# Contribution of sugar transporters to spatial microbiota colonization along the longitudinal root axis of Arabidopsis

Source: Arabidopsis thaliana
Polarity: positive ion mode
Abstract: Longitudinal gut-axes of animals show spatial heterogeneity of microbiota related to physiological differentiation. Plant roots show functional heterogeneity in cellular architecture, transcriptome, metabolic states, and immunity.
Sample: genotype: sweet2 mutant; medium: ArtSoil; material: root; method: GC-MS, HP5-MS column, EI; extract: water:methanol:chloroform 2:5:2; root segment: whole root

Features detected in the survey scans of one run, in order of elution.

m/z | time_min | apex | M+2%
229.1 | 12.86 | 6.6e3 | -
230.1 | 12.86 | 4.0e3 | -
132.0 | 12.86 | 2.6e3 | -
186.0 | 12.86 | 2.2e3 | -
142.0 | 12.86 | 2.7e3 | -
140.0 | 12.86 | 2.4e3 | -
61.0 | 12.86 | 2.2e3 | -
243.1 | 12.87 | 7.3e3 | -
220.1 | 12.87 | 3.1e3 | -
224.1 | 12.90 | 5.1e3 | -
181.0 | 12.90 | 5.0e3 | -
240.0 | 12.90 | 3.1e3 | -
86.0 | 12.90 | 2.3e3 | -
116.1 | 12.90 | 2.0e4 | -
85.0 | 12.90 | 1.2e4 | -
166.0 | 12.90 | 7.7e3 | -
109.1 | 12.90 | 6.5e3 | -
117.0 | 12.90 | 6.2e3 | -
183.1 | 12.90 | 5.8e3 | -
255.1 | 12.90 | 4.5e3 | -
98.1 | 12.90 | 4.5e3 | -
211.1 | 12.90 | 4.3e3 | -
216.1 | 12.90 | 4.0e3 | -
301.1 | 12.90 | 3.1e3 | -
169.0 | 12.90 | 2.9e3 | -
239.1 | 12.90 | 2.5e3 | -
232.1 | 12.90 | 8.8e3 | -
72.0 | 12.90 | 5.5e3 | -
188.0 | 12.90 | 3.9e3 | -
316.2 | 12.90 | 3.6e3 | -
144.0 | 12.90 | 3.5e3 | -
110.0 | 12.90 | 3.1e3 | -
172.0 | 12.90 | 3.0e3 | -
279.1 | 12.90 | 2.8e3 | -
114.0 | 12.90 | 2.6e3 | -
105.0 | 12.90 | 2.3e3 | -
273.1 | 12.91 | 3.7e3 | -
165.1 | 12.91 | 3.8e3 | -
190.0 | 12.91 | 2.4e3 | -
292.2 | 12.91 | 2.0e4 | 7
233.0 | 12.91 | 2.7e3 | -
203.0 | 12.91 | 2.7e3 | -
221.1 | 12.92 | 9.5e3 | 11
306.1 | 12.92 | 8.6e3 | -
217.1 | 12.92 | 8.4e3 | -
288.1 | 12.92 | 8.2e3 | 12
145.1 | 12.92 | 6.1e3 | -
307.1 | 12.92 | 3.7e3 | -
101.0 | 12.92 | 3.0e3 | -
261.1 | 12.92 | 3.0e3 | -
205.1 | 12.92 | 2.9e3 | -
259.1 | 12.92 | 2.6e3 | -
89.0 | 12.92 | 2.2e3 | -
275.1 | 12.92 | 1.1e4 | -
171.0 | 12.92 | 3.1e3 | -
243.0 | 12.92 | 3.1e3 | -
272.0 | 12.92 | 2.5e3 | -
231.1 | 12.96 | 6.3e3 | -
97.1 | 12.96 | 2.2e4 | -
98.1 | 12.96 | 3.6e3 | -
180.1 | 12.96 | 3.5e3 | -
96.0 | 12.96 | 3.2e3 | -
259.1 | 12.96 | 2.6e3 | -
160.1 | 12.96 | 1.3e4 | -
189.1 | 12.96 | 8.4e3 | -
99.1 | 12.96 | 5.4e3 | -
83.0 | 12.96 | 4.5e3 | -
123.1 | 12.96 | 3.8e3 | -
82.1 | 12.96 | 3.5e3 | -
111.1 | 12.96 | 3.2e3 | -
109.1 | 12.96 | 2.8e3 | -
81.0 | 12.96 | 2.8e3 | -
143.0 | 12.96 | 2.7e3 | -
95.0 | 12.96 | 2.3e3 | -
156.1 | 12.97 | 2.2e4 | -
230.1 | 12.97 | 6.6e3 | -
321.1 | 12.97 | 6.6e3 | -
161.0 | 12.97 | 3.8e3 | -
179.1 | 12.97 | 3.5e3 | -
257.1 | 12.97 | 2.9e3 | -
362.2 | 12.97 | 6.5e3 | 22
102.0 | 12.97 | 6.3e3 | -
157.1 | 12.97 | 4.8e3 | -
137.1 | 12.97 | 3.6e3 | -
258.1 | 12.97 | 3.5e3 | -
305.1 | 12.97 | 2.6e3 | -
191.0 | 12.97 | 3.5e3 | -
144.0 | 12.97 | 2.4e3 | -
245.0 | 12.98 | 3.6e3 | -
345.1 | 12.99 | 5.4e3 | 18
255.1 | 12.99 | 5.3e3 | -
319.1 | 13.00 | 3.3e3 | -
307.1 | 13.00 | 3.6e3 | -
272.1 | 13.03 | 3.9e3 | -
85.0 | 13.03 | 2.8e3 | -
135.0 | 13.03 | 2.6e3 | -
118.0 | 13.03 | 2.3e3 | -
103.0 | 13.04 | 2.0e4 | -
133.0 | 13.04 | 1.6e4 | -
243.1 | 13.04 | 1.4e4 | -
